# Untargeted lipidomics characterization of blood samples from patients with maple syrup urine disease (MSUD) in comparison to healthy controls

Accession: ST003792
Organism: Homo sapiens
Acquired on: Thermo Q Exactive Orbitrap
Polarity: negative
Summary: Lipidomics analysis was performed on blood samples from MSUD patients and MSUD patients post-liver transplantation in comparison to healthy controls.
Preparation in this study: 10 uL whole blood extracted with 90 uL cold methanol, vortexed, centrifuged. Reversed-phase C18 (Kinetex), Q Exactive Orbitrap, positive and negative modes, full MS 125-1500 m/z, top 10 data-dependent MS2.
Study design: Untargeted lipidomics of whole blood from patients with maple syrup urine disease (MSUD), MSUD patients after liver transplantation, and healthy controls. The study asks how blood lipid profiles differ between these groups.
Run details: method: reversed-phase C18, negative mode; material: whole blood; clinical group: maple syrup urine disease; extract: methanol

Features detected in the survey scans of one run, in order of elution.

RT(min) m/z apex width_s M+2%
3.77 227.015 2.5e4 4 -
3.77 535.360 2.4e4 4 -
3.77 845.638 2.2e4 3 -
3.77 331.177 2.1e4 5 -
3.77 397.245 2.0e4 4 -
3.77 299.099 1.9e4 4 -
3.77 395.390 7.0e4 40 -
3.77 862.681 6.3e4 3 -
3.77 353.343 4.3e4 52 -
3.77 835.616 2.8e4 3 -
3.77 382.131 2.7e4 7 -
3.78 862.788 8.5e4 4 -
3.78 911.692 7.0e4 3 -
3.78 861.674 6.1e4 2 -
3.78 397.160 5.0e4 12 -
3.78 367.262 3.6e4 11 -
3.78 423.421 3.2e4 7 -
3.78 355.112 2.8e4 6 -
3.79 887.690 1.4e5 3 -
3.79 938.711 6.3e4 3 -
3.79 368.362 3.3e4 55 -
3.80 937.706 6.6e4 3 -
3.80 337.206 5.1e4 59 -
3.80 1109.921 4.9e4 2 -
3.80 964.724 3.9e4 3 -
3.80 149.060 3.3e4 66 -
3.80 160.973 3.2e4 9 -
3.80 325.311 2.6e4 7 -
3.80 775.636 2.5e4 4 -
3.81 311.296 1.2e5 67 -
3.81 411.348 6.4e4 71 -
3.81 424.178 4.8e4 12 -
3.81 481.427 4.5e4 65 -
3.81 691.566 4.2e4 6 -
3.81 297.047 3.5e4 11 -
3.81 161.913 3.2e4 5 -
3.81 283.281 2.8e4 7 -
3.81 426.368 2.8e4 9 -
3.81 411.094 2.7e4 7 -
3.81 385.140 2.7e4 8 -
3.81 255.088 2.6e4 4 -
3.81 709.564 2.3e4 5 -
3.81 270.168 2.1e4 4 -
3.82 940.725 1.6e5 3 -
3.82 863.691 1.5e5 3 -
3.82 937.752 6.2e4 3 -
3.82 418.326 4.4e4 57 -
3.82 1153.899 3.8e4 6 -
3.82 404.267 2.7e4 9 -
3.82 159.102 2.3e4 9 -
3.83 939.721 1.6e5 3 -
3.83 914.755 9.9e4 2 -
3.83 963.767 7.6e4 3 -
3.83 381.374 6.6e4 65 -
3.83 1165.905 5.8e4 4 -
3.83 150.001 5.6e4 68 -
3.83 1180.924 5.5e4 3 -
3.83 371.124 3.3e4 7 -
3.83 906.662 3.2e4 10 -
3.83 1206.940 3.1e4 2 -
3.83 700.480 2.6e4 6 -
3.83 295.228 2.2e4 4 -
3.84 939.767 1.4e5 3 -
3.84 918.728 1.3e5 2 -
3.84 942.849 9.6e4 2 -
3.84 966.741 7.0e4 3 -
3.84 1191.922 4.0e4 2 -
3.84 965.732 3.7e4 4 -
3.84 397.333 9.6e4 63 -
3.84 266.152 7.8e4 65 -
3.84 968.866 7.2e4 2 -
3.84 1134.883 6.5e4 2 -
3.84 205.159 5.0e4 45 -
3.84 355.286 3.5e4 59 -
3.84 498.171 3.4e4 12 -
3.84 338.240 2.6e4 4 -
3.85 773.634 1.0e5 15 -
3.85 453.395 5.8e4 66 -
3.85 1108.868 5.0e4 2 -
3.85 820.560 4.1e4 24 -
3.86 965.782 1.1e5 3 -
3.86 968.756 7.1e4 3 -
3.86 737.539 5.6e4 21 -
3.86 397.227 5.0e4 61 -
3.86 313.192 4.1e4 21 -
3.86 585.365 3.5e4 47 -
3.86 1155.919 3.3e4 4 -
3.87 1181.936 9.7e4 3 -
3.87 267.172 8.8e4 23 -
3.87 1167.921 8.4e4 3 -
3.87 889.751 6.6e4 3 -
3.87 792.528 5.0e4 14 -
3.87 132.867 3.7e4 16 -
3.87 345.156 3.7e4 41 -
3.87 317.125 3.5e4 19 -
3.87 695.548 3.5e4 31 -
3.87 129.018 3.1e4 61 -
3.87 312.299 2.9e4 58 -
3.87 227.015 2.4e4 4 -
3.88 944.865 1.5e5 4 -
3.88 970.882 1.3e5 4 -
3.88 139.006 8.0e4 62 -
3.88 1195.951 7.5e4 3 -
3.88 236.992 7.3e4 12 -
3.88 1193.935 5.3e4 4 -
3.88 1207.951 4.8e4 3 -
3.88 431.195 4.1e4 23 -
3.88 403.325 4.0e4 34 -
3.88 137.026 3.7e4 9 -
3.88 470.261 3.7e4 20 -
3.88 236.977 3.7e4 35 -
3.88 359.172 2.9e4 18 -
3.88 275.114 2.7e4 6 -
3.88 381.232 2.7e4 5 -
3.89 309.175 1.3e5 62 -
3.89 273.098 8.3e4 24 -
3.89 221.121 6.1e4 58 -
3.89 166.086 5.8e4 45 -
3.89 183.065 4.7e4 29 -
3.89 794.546 4.6e4 31 -
3.89 371.244 4.4e4 19 -
3.89 261.098 4.0e4 23 -
3.89 299.187 3.6e4 10 -
3.89 226.145 3.5e4 36 -
3.89 247.014 3.5e4 6 -
3.89 219.087 3.4e4 12 -
3.89 259.082 3.3e4 58 -
3.89 199.061 3.3e4 10 -
3.89 268.156 2.9e4 54 -
3.89 231.123 2.9e4 5 -
3.89 259.155 2.8e4 4 -
3.89 171.138 1.8e5 71 -
3.89 215.092 1.6e5 40 -
3.89 1136.899 1.5e5 3 -
3.89 187.060 1.1e5 12 -
3.89 159.065 1.1e5 9 -
3.89 242.176 1.1e5 12 -
3.89 173.081 1.0e5 10 -
3.89 288.031 9.6e4 59 -
3.89 241.108 8.3e4 26 -
3.89 417.211 7.7e4 57 -
3.89 259.119 7.6e4 14 -
3.89 145.050 7.1e4 9 -
3.89 227.092 6.7e4 65 -
3.89 343.212 6.2e4 16 -
3.89 183.102 5.4e4 68 -
3.89 194.049 4.9e4 63 -
3.89 143.034 4.7e4 13 -
3.89 236.096 4.7e4 24 -
3.89 457.318 4.3e4 46 -
3.89 243.088 4.3e4 34 -
3.89 315.145 4.2e4 45 -
3.89 447.135 4.2e4 63 -
3.89 281.124 4.1e4 28 -
3.89 261.067 4.1e4 4 -
3.89 329.161 4.1e4 27 -
3.89 275.055 3.9e4 15 -
3.89 281.187 3.6e4 14 -
3.89 367.215 3.5e4 32 -
3.89 267.144 3.5e4 53 -
3.89 233.103 3.5e4 11 -
3.89 445.240 3.4e4 8 -
3.89 299.099 3.4e4 25 -
3.89 313.239 3.3e4 51 -
3.89 375.167 3.3e4 10 -
3.89 381.104 3.2e4 8 -
3.89 229.072 3.2e4 12 -
3.89 136.057 3.0e4 59 -
3.89 283.029 2.9e4 7 -
3.89 247.119 2.9e4 9 -
3.89 197.081 2.7e4 8 -
3.89 443.302 2.7e4 10 -
3.89 429.286 2.6e4 18 -
3.90 287.994 1.7e5 75 -
3.90 162.841 1.7e5 9 -
3.90 213.149 1.6e5 76 -
3.90 201.076 1.6e5 21 -
3.90 337.236 1.5e5 68 -
3.90 173.045 1.4e5 8 -
3.90 163.839 1.4e5 9 -
3.90 187.097 1.4e5 10 -
3.90 165.836 1.3e5 10 -
3.90 245.103 1.2e5 15 -
3.90 257.103 1.2e5 27 -
3.90 231.087 1.1e5 13 -
3.90 467.287 1.1e5 48 -
3.90 967.798 1.0e5 2 -
3.90 891.767 8.3e4 2 -
3.90 339.327 7.6e4 62 -
3.90 255.197 7.6e4 76 -
3.90 277.185 7.2e4 60 -
3.90 273.135 6.8e4 23 -
3.90 407.266 6.4e4 21 -
3.90 257.176 6.4e4 56 -
3.90 213.076 6.3e4 24 -
3.90 227.129 5.9e4 35 -
3.90 243.124 5.7e4 39 -
3.90 439.380 5.6e4 68 -
3.90 255.219 5.6e4 65 -
3.90 970.771 5.5e4 3 -
3.90 271.228 5.4e4 68 -
3.90 211.134 5.3e4 73 -
3.90 217.108 5.1e4 26 -
3.90 225.113 5.1e4 25 -
3.90 287.150 5.1e4 17 -
3.90 431.229 5.0e4 15 -
3.90 199.097 5.0e4 58 -
3.90 257.139 4.9e4 27 -
3.90 173.117 4.7e4 17 -
3.90 255.222 4.7e4 59 -
3.90 441.253 4.6e4 29 -
3.90 397.245 4.6e4 10 -
3.90 295.137 4.5e4 51 -
3.90 401.302 4.3e4 27 -
3.90 285.135 4.3e4 28 -
3.90 147.790 4.2e4 62 -
3.90 255.124 4.1e4 25 -
3.90 211.097 4.1e4 33 -
3.90 213.113 4.1e4 23 -
3.90 285.207 4.0e4 12 -
3.90 162.061 3.9e4 61 -
3.90 153.091 3.8e4 39 -
3.90 241.144 3.8e4 27 -
3.90 903.768 3.8e4 2 -
3.90 265.947 3.6e4 7 -
3.90 681.532 3.5e4 26 -
3.90 403.197 3.4e4 41 -
3.90 168.831 3.4e4 6 -
3.90 155.070 3.3e4 65 -
3.90 793.534 3.3e4 7 -
3.90 317.161 3.0e4 48 -
3.90 339.183 3.0e4 11 -
3.90 136.076 3.0e4 58 -
3.90 303.145 2.7e4 2 -
3.90 271.155 2.6e4 3 -
3.90 172.105 2.6e4 5 -
3.91 269.249 1.8e5 72 -
3.91 164.839 1.6e5 8 -
3.91 285.271 9.6e4 71 -
3.91 212.129 9.5e4 33 -
3.91 1169.937 9.5e4 3 46
3.91 263.950 9.2e4 13 -
3.91 323.169 9.2e4 62 -
3.91 201.113 7.6e4 15 -
3.91 443.242 7.3e4 14 -
3.91 221.082 6.8e4 28 -
3.91 211.929 6.6e4 14 -
3.91 229.144 6.1e4 18 -
3.91 166.834 6.1e4 8 -
3.91 287.114 5.9e4 17 -
3.91 157.050 5.8e4 15 -
3.91 185.081 5.8e4 78 -
3.91 271.119 5.7e4 24 -
3.91 243.160 5.4e4 15 -
3.91 229.108 5.3e4 27 -
3.91 167.833 4.9e4 9 -
3.91 203.092 4.7e4 13 -
3.91 215.128 4.5e4 17 -
3.91 245.139 4.2e4 18 -
3.91 331.140 4.1e4 52 -
3.91 299.259 3.9e4 64 -
3.91 289.129 3.8e4 33 -
3.91 171.065 3.5e4 23 -
3.91 379.253 3.2e4 12 -
3.91 948.846 3.1e4 4 -
3.91 413.222 2.8e4 7 -
3.91 303.109 2.8e4 11 -
3.91 159.102 2.6e4 14 -
3.91 339.179 2.6e4 48 -
3.91 315.254 2.6e4 5 -
3.92 946.772 1.8e5 3 -
3.92 189.861 1.2e5 13 -
3.92 972.897 1.1e5 4 -
3.92 1183.951 8.0e4 3 -
3.92 1197.964 7.1e4 4 -
3.92 315.181 7.0e4 24 -
3.92 461.350 5.8e4 34 -
3.92 290.969 5.1e4 16 -
3.92 1164.931 5.1e4 2 -
3.92 1209.966 5.0e4 3 -
3.92 193.853 4.9e4 10 -
3.92 351.221 4.8e4 18 -
3.92 301.166 4.6e4 21 -
3.92 301.129 4.6e4 36 -
3.92 202.987 4.5e4 12 -
3.92 377.086 4.1e4 13 -
3.92 143.867 3.8e4 12 -
3.92 187.133 3.8e4 33 -
3.92 294.183 3.7e4 62 -
3.92 726.545 3.4e4 4 -
3.92 450.297 3.4e4 51 -
3.92 331.177 3.1e4 36 -
3.92 299.114 3.0e4 8 -
3.92 481.302 2.9e4 39 -
3.92 203.999 2.8e4 8 -
3.92 792.581 2.6e4 7 -
3.92 169.050 2.6e4 7 -
3.93 183.012 1.0e5 63 -
3.93 182.929 8.7e4 7 -
3.93 946.880 8.2e4 4 -
3.93 341.270 5.0e4 65 -
3.93 821.569 4.6e4 34 -
3.93 821.634 3.0e4 4 -
3.94 255.247 5.2e4 61 -
3.94 218.876 4.6e4 29 -
3.94 327.255 4.0e4 30 -
3.94 184.927 3.8e4 12 -
3.94 160.973 3.8e4 28 -
3.94 325.204 3.8e4 59 -
3.94 907.755 3.5e4 2 -
3.94 498.171 3.5e4 46 -
3.94 325.201 3.4e4 59 -
3.94 717.615 3.3e4 29 -
3.94 468.289 3.2e4 34 -
3.94 283.281 3.1e4 11 -
3.94 398.336 3.1e4 39 -
3.94 613.397 3.0e4 7 -
3.94 651.376 2.9e4 44 -
3.94 311.184 2.7e4 15 -
3.94 269.139 2.3e4 5 -
3.95 353.201 8.4e4 61 -
3.95 342.200 3.9e4 60 -
3.95 311.188 3.7e4 59 -
3.95 299.149 1.1e5 65 -
3.95 764.558 3.7e4 26 -
3.95 459.226 3.1e4 22 -
3.95 185.111 2.6e4 20 -
3.96 922.773 1.4e5 3 31
3.96 207.012 1.4e5 63 -
3.96 341.206 9.2e4 61 -
3.96 191.858 7.6e4 12 -
3.96 948.786 7.4e4 4 -
3.96 297.280 3.9e4 43 -
3.96 321.211 3.7e4 59 -
3.96 389.182 2.8e4 14 -
3.96 834.530 2.7e4 4 -
3.97 216.880 8.1e4 30 -
3.97 311.150 4.8e4 61 -
3.97 283.248 3.7e4 61 -
3.97 161.913 3.3e4 29 -
3.97 822.573 3.3e4 10 -
3.97 385.102 3.1e4 41 -
3.97 341.223 3.0e4 11 -
3.97 535.359 2.6e4 31 -
3.97 399.156 2.3e4 3 -
3.98 819.551 4.3e4 21 -
3.98 291.200 4.0e4 62 -
3.98 627.521 2.2e4 4 -
3.99 341.196 1.8e5 65 -
3.99 391.306 1.3e5 47 -
3.99 497.168 1.2e5 64 -
3.99 309.154 7.9e4 61 -
3.99 369.301 7.6e4 69 -
3.99 594.376 6.3e4 46 -
3.99 328.184 5.9e4 63 -
3.99 843.594 2.8e4 3 -
3.99 483.152 2.5e4 3 -
3.99 495.442 2.4e4 16 -
3.99 283.252 2.4e4 4 -
3.99 709.429 2.3e4 14 -
3.99 220.996 2.2e4 4 -
3.99 625.400 2.0e4 9 -
3.99 428.874 1.9e4 6 -
3.99 699.477 5.0e4 60 -
3.99 623.574 2.6e4 32 -
3.99 283.119 2.5e4 3 -
4.00 425.364 9.6e4 65 -
4.00 425.110 3.5e4 27 -
4.00 367.232 3.3e4 3 -
4.00 135.894 2.9e4 21 -
4.00 443.302 2.7e4 43 -
4.00 270.168 2.1e4 44 -
4.01 159.975 1.3e5 71 -
4.01 200.858 2.8e4 15 -
4.01 283.280 2.8e4 2 -
4.01 199.061 2.8e4 2 -
4.01 423.421 2.4e4 11 -
4.01 239.159 2.4e4 2 -
4.01 223.082 2.3e4 14 -
4.02 595.376 2.6e4 23 -
4.02 297.047 2.0e4 8 -
4.02 383.317 6.2e4 70 -
4.02 271.192 2.1e4 6 -
4.04 642.576 2.9e4 24 -
4.04 370.305 2.3e4 6 -
4.05 707.639 2.0e4 4 -
4.05 136.890 7.9e4 24 -
4.05 361.278 3.3e4 40 -
4.05 132.867 2.4e4 4 -
4.06 366.270 3.6e4 64 -
4.06 172.141 2.3e4 3 -
4.06 445.242 2.1e4 2 -
4.07 236.078 1.5e5 80 -
4.07 279.164 4.7e4 62 -
4.07 665.356 3.4e4 59 -
4.07 322.086 2.1e4 6 -
4.08 391.316 1.2e5 40 -
4.08 403.264 1.1e5 69 -
4.08 613.560 9.6e4 24 -
4.08 295.207 4.6e4 37 -
